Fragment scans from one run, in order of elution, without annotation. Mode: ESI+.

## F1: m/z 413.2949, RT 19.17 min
- S above 33% of base peak: 251.1001, 367.1770
- M 8-33%: 207.0641, 211.0594, 237.0713, 367.1576
- W below 8%: 70.0651, 251.0826, 331.1463, 331.1617

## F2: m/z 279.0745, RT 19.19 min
- S above 33% of base peak: 149.0234
- M 8-33%: 121.0297, 201.0453
- W below 8%: 57.0725, 65.0398, 77.0427, 93.0343, 128.0601, 151.0591, 154.0802, 171.0339, 173.0531, 183.0332, 205.0766, 233.0712, 261.0648

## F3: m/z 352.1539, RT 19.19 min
- S above 33% of base peak: 306.1513
- M 8-33%: 107.0486, 134.0600, 143.0883, 172.1142, 181.0765, 209.0728, 237.0636
- W below 8%: 127.0526, 136.0728, 140.0525, 156.0789

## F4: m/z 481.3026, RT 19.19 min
- S above 33% of base peak: 70.0668, 86.0972, 160.1312, 181.0976, 273.2163
- M 8-33%: 155.1068, 156.1056, 199.1859, 209.0847, 294.1828, 322.1629, 407.2587, 463.2257
- W below 8%: 69.0727, 107.0825, 152.1110, 153.0978, 173.1117, 178.1294, 207.1006, 287.1460

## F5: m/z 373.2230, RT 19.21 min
- S above 33% of base peak: 268.9860, 269.0013, 373.2192
- M 8-33%: 73.0462, 160.1358, 224.9319, 250.9772, 250.9901, 252.9666, 266.9932, 267.0120, 268.0127, 283.0490, 357.0779
- W below 8%: 74.0445, 75.0438, 83.0532, 86.0971, 133.0045, 168.0797, 180.9698, 186.1109, 207.1098, 208.9876, 222.9320, 251.9654, 267.0262, 357.0468

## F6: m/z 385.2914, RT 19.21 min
- S above 33% of base peak: 385.2941
- M 8-33%: 101.0609, 349.1351
- W below 8%: 367.2453

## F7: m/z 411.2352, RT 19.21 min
- S above 33% of base peak: 411.2368
- M 8-33%: 218.1133, 235.1478, 253.1463, 375.2610, 393.2690
- W below 8%: 72.0843, 86.1001, 107.0431, 146.0554, 147.0873, 149.0571, 157.1068, 164.0714, 176.0729, 218.1217, 220.1247, 286.1795, 351.2307, 358.2264, 358.2505, 375.2451

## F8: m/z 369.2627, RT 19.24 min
- S above 33% of base peak: 133.1070, 133.9893, 239.1161, 333.1654, 351.1844, 351.2360
- M 8-33%: 67.0569, 266.0735, 277.2027, 281.1051

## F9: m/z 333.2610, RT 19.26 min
- S above 33% of base peak: 258.0729, 259.0907, 287.0714
- M 8-33%: 68.0579, 81.0703, 91.0558, 95.0826, 98.9832, 121.1110, 204.0782, 230.0789, 231.0797, 287.0862
- W below 8%: 67.0563

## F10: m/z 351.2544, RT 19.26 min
- S above 33% of base peak: 101.0608, 185.1369

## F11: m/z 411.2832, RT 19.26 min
- S above 33% of base peak: 72.0826, 131.0900, 164.0767, 218.1195, 287.1699, 375.2586, 393.2706, 411.2773
- M 8-33%: 81.0741, 143.0867, 159.0808, 171.0761, 176.0654, 235.1391, 305.1881, 351.2063, 357.2501, 358.2248, 375.2437, 375.2806, 376.2587, 393.1874, 393.2274, 393.2921
- W below 8%: 105.0686, 117.0684, 147.0762

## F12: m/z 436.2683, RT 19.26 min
- S above 33% of base peak: 124.0348, 436.2691
- M 8-33%: 149.0236
- W below 8%: 109.0947

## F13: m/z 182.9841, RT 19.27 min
- S above 33% of base peak: 56.9429, 97.9663
- M 8-33%: 50.0205, 55.9334, 55.9438, 62.9852, 67.9300, 72.9381, 77.0413, 98.9849, 100.9318, 128.0611, 168.0651
- W below 8%: 67.9393, 71.9249, 80.9688

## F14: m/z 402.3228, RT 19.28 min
- S above 33% of base peak: 247.1668, 303.2314, 321.2385, 321.2572
- W below 8%: 123.0791, 229.1595

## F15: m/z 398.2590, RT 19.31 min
- S above 33% of base peak: 107.0730, 284.1740
- M 8-33%: 219.0675

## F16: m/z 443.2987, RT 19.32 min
- S above 33% of base peak: 443.3029
- M 8-33%: 289.0515

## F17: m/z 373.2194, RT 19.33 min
- S above 33% of base peak: 373.2183
- M 8-33%: 252.9648, 267.0060, 268.9901, 357.0808
- W below 8%: 73.0473, 74.0493, 81.0736, 159.0311, 159.1085, 169.0857, 178.9592, 187.0690, 215.0966, 217.0768, 224.9335, 225.0875, 230.1132, 239.1069, 243.0955, 249.9892, 250.9733, 268.0107, 269.0060, 271.1412, 279.1293, 283.0520, 357.0510

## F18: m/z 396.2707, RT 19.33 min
- S above 33% of base peak: 396.2723
- M 8-33%: 378.2768
- W below 8%: 84.0439

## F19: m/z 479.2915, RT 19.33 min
- S above 33% of base peak: 479.2877
- M 8-33%: 252.1235, 253.1196, 348.1917, 365.2026, 366.2083
- W below 8%: 251.0535, 307.0973, 320.1864, 320.2069, 477.7660

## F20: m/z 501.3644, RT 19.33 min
- S above 33% of base peak: 86.1001, 184.1326, 211.0632, 212.1250, 245.1898, 325.2082, 333.1835, 351.1929
- M 8-33%: 86.0915, 99.0465, 166.1222, 181.0528, 184.1226, 195.0666, 235.1067, 251.0960, 271.0819, 307.2013, 333.1593, 351.1606, 353.1932, 438.3051, 456.2862, 501.3584
- W below 8%: 194.1177, 325.2327, 351.1714

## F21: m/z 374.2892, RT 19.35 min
- S above 33% of base peak: 141.0689, 268.9856, 270.0007, 354.1779, 358.0598
- M 8-33%: 70.0693, 73.0467, 73.0519, 74.0553, 81.0716, 131.0553, 252.9701

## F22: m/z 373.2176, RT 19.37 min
- S above 33% of base peak: 373.2193
- M 8-33%: 73.0479, 252.9682, 267.0128, 268.9934, 357.0472
- W below 8%: 75.0417, 77.0378, 133.0108, 149.0500, 149.0959, 178.9677, 179.0026, 179.9659, 207.0306, 224.9415, 225.0853, 250.9893, 252.9554, 269.9690, 283.0464, 283.0564, 357.0772, 357.0864

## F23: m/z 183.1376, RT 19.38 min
- S above 33% of base peak: 55.9340, 56.9443
- M 8-33%: 67.9317, 89.0421, 97.9667, 100.9303, 115.0557, 168.0687
- W below 8%: 51.9405, 53.0412, 80.9687, 91.0508, 96.9332, 98.9832, 105.0376

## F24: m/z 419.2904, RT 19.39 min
- S above 33% of base peak: 149.0244, 267.0655, 338.2684, 359.2817
- M 8-33%: 71.0895, 117.0745, 123.1189, 127.1460, 147.0847, 176.0617, 195.1247, 227.0397, 342.2389, 342.2539, 359.2530, 401.2386
- W below 8%: 72.0848, 85.1009, 288.9820

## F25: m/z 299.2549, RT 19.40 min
- S above 33% of base peak: 250.9818, 267.0189, 283.0463
- M 8-33%: 109.1043, 178.9968, 183.0812, 207.0112, 271.1131, 281.0517
- W below 8%: 55.0575, 93.0697, 147.1086, 180.9953

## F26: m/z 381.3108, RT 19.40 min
- S above 33% of base peak: 346.2690, 363.2974, 381.3061
- M 8-33%: 72.0824, 89.1090, 131.0841, 187.1161, 229.1844, 229.1982, 257.1936, 300.2233, 328.2499, 328.2634, 345.2890
- W below 8%: 55.0563, 67.0566, 81.0710, 91.0587, 95.0896, 105.0614, 145.1005, 147.0785, 169.1048, 173.1015, 217.0615, 247.2005, 292.2091, 346.2878

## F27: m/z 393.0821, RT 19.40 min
- S above 33% of base peak: 149.0228, 151.0303, 250.1391
- M 8-33%: 67.0263, 151.0866, 375.2175

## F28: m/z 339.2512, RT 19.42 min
- S above 33% of base peak: 339.2471
- M 8-33%: 109.0728, 303.2300
- W below 8%: 69.0349

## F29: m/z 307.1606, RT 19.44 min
- S above 33% of base peak: 108.0468, 136.1132, 164.0993
- M 8-33%: 80.0550, 82.9940, 123.9662, 146.1014, 151.9644, 153.0707, 192.1036
- W below 8%: 77.0384, 80.0469, 94.0595, 96.0446, 110.9749, 122.0595, 123.9738, 133.9931

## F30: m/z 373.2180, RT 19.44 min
- S above 33% of base peak: 268.9953, 373.2177
- M 8-33%: 73.0483, 250.9859, 252.9626, 267.0002, 268.0000, 357.0707
- W below 8%: 74.0462, 85.0645, 133.0109, 207.0215, 216.1571, 222.9330, 249.9969, 255.1633, 283.0505, 283.0605, 313.1993, 355.0829, 356.1101

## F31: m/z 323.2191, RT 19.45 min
- S above 33% of base peak: 143.0842, 282.1304
- M 8-33%: 56.9469, 91.0583, 205.0191

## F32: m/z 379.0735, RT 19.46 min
- S above 33% of base peak: 305.1549
- M 8-33%: 81.0691, 119.0866, 129.0692

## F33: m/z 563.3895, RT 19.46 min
- S above 33% of base peak: 461.3435, 479.3370, 545.3702, 563.3866
- M 8-33%: 162.0862, 179.1187, 479.3644, 509.3486
- W below 8%: 72.0854, 407.3281

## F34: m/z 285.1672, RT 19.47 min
- S above 33% of base peak: 137.0634, 249.1497
- M 8-33%: 165.0752
- W below 8%: 81.0722

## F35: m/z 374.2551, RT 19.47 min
- S above 33% of base peak: 133.0120, 252.9702, 253.9657, 267.9866, 268.9966, 270.0014, 358.0691
- M 8-33%: 73.0468, 251.9667, 268.0062

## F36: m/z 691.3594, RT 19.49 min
- S above 33% of base peak: 360.1917
- M 8-33%: 263.1309, 685.3038, 691.3632
- W below 8%: 70.0664, 98.0573, 263.1424

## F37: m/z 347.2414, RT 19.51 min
- S above 33% of base peak: 230.0787, 259.0906, 276.1991, 301.0983
- M 8-33%: 95.0840, 133.1021, 135.1155, 135.1287, 148.1186, 236.1779, 258.0774, 329.0897
- W below 8%: 81.0722, 275.1903

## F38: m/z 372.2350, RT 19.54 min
- S above 33% of base peak: 73.0487, 250.9604, 251.9643, 267.0019, 267.9981, 356.0730
- M 8-33%: 129.0561, 133.0194, 168.0869, 208.0330, 223.9434, 240.1035, 266.0308, 268.9854, 282.0503, 340.0467, 355.1106
- W below 8%: 111.0469, 147.0642, 150.0442, 158.0939, 160.0943, 162.9677, 170.0996, 179.9952, 191.0087, 195.0961, 249.9979

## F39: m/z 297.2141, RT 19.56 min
- S above 33% of base peak: 248.9893, 265.0225, 281.0539
- M 8-33%: 73.0465, 156.1447, 176.9758, 190.9975, 192.9809, 205.0195, 207.0279, 281.0407
- W below 8%: 84.9598, 118.9412, 118.9973, 140.9107, 156.1275, 164.9901, 179.0074, 188.9790, 203.0114, 205.0131, 205.0323, 206.1148, 247.0058, 297.2159

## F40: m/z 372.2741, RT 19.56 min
- S above 33% of base peak: 251.9719, 267.0002, 267.9996, 356.0756
- M 8-33%: 73.0486, 129.0534, 147.0715, 158.0925, 250.9633, 266.0219, 282.0512, 356.0571
- W below 8%: 69.0759, 74.0517, 74.0553, 98.9854, 133.0129, 144.0862, 149.0459, 168.0871, 193.9781, 205.0181, 206.0135, 207.9993, 223.9351, 265.0271, 266.0148, 282.0670

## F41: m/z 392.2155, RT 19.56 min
- S above 33% of base peak: 149.0225, 150.0244, 392.2154
- M 8-33%: 150.0927, 167.0375
- W below 8%: 57.0754, 70.0694, 93.0324, 120.0852, 132.0849, 144.1031, 178.0890

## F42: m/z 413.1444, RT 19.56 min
- S above 33% of base peak: 167.0608, 195.0536, 264.1107, 292.1118, 310.1129, 377.2858
- M 8-33%: 140.0467, 167.0706, 211.0502, 301.1349, 331.1269, 331.1590, 367.1670, 367.1902, 395.1177
- W below 8%: 167.0496

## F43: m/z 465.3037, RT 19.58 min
- S above 33% of base peak: 279.2283
- W below 8%: 95.0893, 149.1369

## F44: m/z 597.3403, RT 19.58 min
- S above 33% of base peak: 341.1618, 454.2386, 597.3360
- M 8-33%: 158.0957, 185.1060, 212.1008
- W below 8%: 144.0935, 156.0814, 167.0482, 196.0748, 454.2546, 504.2897

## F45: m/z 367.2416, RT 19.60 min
- S above 33% of base peak: 211.0630, 251.1080, 331.1548
- M 8-33%: 119.0169, 132.9962, 133.0287, 195.0713, 367.2382

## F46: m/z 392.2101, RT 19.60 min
- S above 33% of base peak: 149.0229, 150.0266
- M 8-33%: 70.0699, 145.0966, 150.0940, 181.1139, 209.1174, 347.1821, 392.2081
- W below 8%: 79.0543, 120.0840, 122.0937, 131.0818, 167.0359, 173.0958, 178.0756, 191.1164, 252.9664

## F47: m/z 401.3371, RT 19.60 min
- S above 33% of base peak: 288.1246, 401.3402
- W below 8%: 72.0830, 383.1123

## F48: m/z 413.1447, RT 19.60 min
- S above 33% of base peak: 167.0584, 195.0580, 292.1081, 310.1145, 367.1678
- M 8-33%: 140.0499, 181.0626, 185.0696, 211.0569, 225.0777, 239.0449, 251.0923, 264.1064, 301.1468, 331.1586
- W below 8%: 211.1176, 291.2051, 367.1937, 413.1472

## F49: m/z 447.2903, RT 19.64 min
- S above 33% of base peak: 447.2915
- M 8-33%: 85.1035, 149.0224, 343.0229
- W below 8%: 207.0202

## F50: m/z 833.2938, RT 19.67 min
- S above 33% of base peak: 833.2924
- M 8-33%: 356.0668
- W below 8%: 175.0397

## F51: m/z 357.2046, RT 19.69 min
- S above 33% of base peak: 72.0824, 86.0957, 115.0352, 170.1145, 357.2046
- M 8-33%: 55.0613, 57.0764, 99.0436, 159.1137, 160.1381, 198.0893, 198.1084
- W below 8%: 123.1087

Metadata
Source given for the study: vinegar
MS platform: Agilent 5977B,  TripleTOF5600
Material: commercial vinegar
Title: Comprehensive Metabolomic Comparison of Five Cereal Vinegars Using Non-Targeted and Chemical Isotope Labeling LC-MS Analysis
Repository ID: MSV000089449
